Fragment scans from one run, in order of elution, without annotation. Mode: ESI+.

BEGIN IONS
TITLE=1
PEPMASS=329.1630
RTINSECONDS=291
87.048 317
112.118 487
137.117 472
139.072 309
149.108 340
173.073 348
175.111 510
178.064 387
184.084 348
185.178 441
189.071 340
190.166 897
207.089 309
226.156 448
230.122 541
240.963 332
241.134 394
245.073 418
247.152 317
248.118 325
258.201 711
272.168 479
274.733 379
284.205 999
284.217 564
289.141 387
312.200 783
315.185 356
END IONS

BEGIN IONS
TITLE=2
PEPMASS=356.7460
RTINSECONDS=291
70.074 104
96.080 84
100.119 177
111.045 142
114.091 999
114.100 282
123.077 86
135.091 167
139.078 171
147.127 108
148.119 96
155.132 117
155.141 123
199.149 119
201.098 96
202.099 132
209.165 163
210.144 109
210.154 139
212.178 119
228.156 159
231.151 107
266.091 98
274.143 88
275.136 151
276.131 161
323.235 159
341.252 119
END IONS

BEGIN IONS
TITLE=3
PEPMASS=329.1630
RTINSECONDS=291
69.037 270
98.076 288
98.098 227
107.058 435
120.052 325
138.058 362
139.046 278
139.076 233
147.082 288
149.108 352
150.093 227
165.072 503
181.155 368
183.143 435
185.175 251
201.189 294
202.124 488
205.190 300
212.101 233
216.117 264
225.117 270
228.143 699
239.072 274
255.171 264
269.170 257
270.186 527
284.202 999
299.067 233
END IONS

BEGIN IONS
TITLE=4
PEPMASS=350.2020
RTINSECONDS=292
103.055 613
112.116 258
121.066 232
123.078 294
130.090 294
131.045 593
131.055 855
146.061 810
147.120 223
154.123 250
175.114 232
207.101 342
219.112 232
220.178 324
222.122 223
237.111 412
245.162 232
258.186 228
263.071 236
263.177 228
277.111 232
293.106 504
293.131 444
293.146 999
309.156 324
310.047 267
333.165 604
350.198 544
END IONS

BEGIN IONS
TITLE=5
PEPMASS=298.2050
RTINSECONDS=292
83.085 193
97.073 153
107.087 131
111.081 157
121.101 156
134.097 265
145.100 301
147.083 149
147.119 191
152.148 155
158.061 255
160.119 185
162.127 195
180.140 999
181.118 203
181.145 258
196.120 180
198.090 324
198.149 696
198.159 382
199.129 206
211.062 145
215.130 144
216.094 139
238.123 147
263.071 142
280.241 206
281.128 173
END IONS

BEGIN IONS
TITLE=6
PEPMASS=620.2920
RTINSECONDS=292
116.078 214
126.133 153
129.100 298
138.092 439
147.069 229
150.093 160
212.145 192
255.137 229
274.154 197
275.184 171
310.169 202
310.182 999
311.143 359
337.174 149
365.191 392
365.210 207
371.227 262
384.156 172
456.231 160
476.358 163
477.325 207
491.236 178
501.233 171
503.251 359
534.298 156
576.401 236
591.862 192
603.292 218
END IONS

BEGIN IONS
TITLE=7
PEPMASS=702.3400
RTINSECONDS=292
84.078 85
146.058 114
146.067 108
147.115 98
202.122 155
224.078 72
230.117 397
274.151 79
292.159 114
292.170 276
340.194 89
377.131 106
394.718 87
434.187 94
460.201 206
461.205 66
473.243 257
474.206 87
474.242 185
505.131 60
521.263 239
521.286 999
522.277 659
556.237 89
557.247 106
607.257 74
624.244 91
645.240 79
END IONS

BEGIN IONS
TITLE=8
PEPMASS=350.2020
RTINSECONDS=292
103.054 330
112.120 83
114.096 164
118.068 161
120.080 116
128.112 107
131.050 999
161.100 144
173.139 116
178.163 83
180.110 90
189.100 77
200.109 89
206.122 99
207.101 120
228.167 76
237.116 100
251.089 133
261.151 84
263.132 114
269.166 83
291.133 83
293.104 107
293.135 179
293.143 461
309.145 86
333.171 308
350.205 99
END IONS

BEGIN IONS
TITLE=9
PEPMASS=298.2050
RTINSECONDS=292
83.049 67
98.025 129
101.114 61
109.107 81
114.060 77
116.032 67
119.088 68
121.102 152
124.121 103
126.122 77
134.101 215
145.102 148
147.116 84
151.112 80
152.147 123
160.115 144
162.128 120
170.120 100
171.118 81
180.140 999
181.144 80
193.138 83
198.153 888
199.152 119
210.117 68
216.098 89
217.102 110
227.114 83
END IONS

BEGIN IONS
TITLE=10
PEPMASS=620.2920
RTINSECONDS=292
70.070 175
84.082 209
138.095 999
143.073 236
157.086 177
187.069 156
201.119 190
258.209 133
266.036 148
293.148 198
305.117 247
310.178 889
311.135 441
311.184 160
312.146 163
337.171 173
365.184 148
380.135 216
470.199 148
476.217 178
486.251 277
504.178 155
538.414 152
566.177 178
577.424 372
580.256 292
602.282 156
603.302 190
END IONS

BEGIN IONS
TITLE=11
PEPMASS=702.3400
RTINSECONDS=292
146.059 374
147.063 119
147.117 164
148.120 186
173.087 100
230.114 84
231.132 102
273.163 79
274.163 132
276.142 98
292.165 181
292.178 111
293.175 130
446.276 75
450.310 119
473.235 311
474.262 213
503.654 84
521.267 604
521.289 999
522.282 388
569.294 73
607.296 113
610.513 86
625.223 75
643.294 75
662.316 117
679.930 88
END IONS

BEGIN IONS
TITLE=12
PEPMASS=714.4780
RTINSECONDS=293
120.089 476
267.041 333
282.178 321
285.150 464
304.116 500
321.128 452
321.182 999
343.106 321
365.104 618
373.132 321
389.156 535
402.131 369
439.795 309
477.238 357
482.114 749
509.231 607
534.257 523
543.236 357
554.314 464
593.423 321
599.368 761
602.219 392
621.632 440
635.362 749
657.304 595
671.525 440
705.905 630
706.900 381
END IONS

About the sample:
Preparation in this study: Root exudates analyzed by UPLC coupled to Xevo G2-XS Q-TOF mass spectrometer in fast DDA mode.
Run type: pooled QC
Project: CoverCrop RootExudates LCMS/MS DDA
Accession: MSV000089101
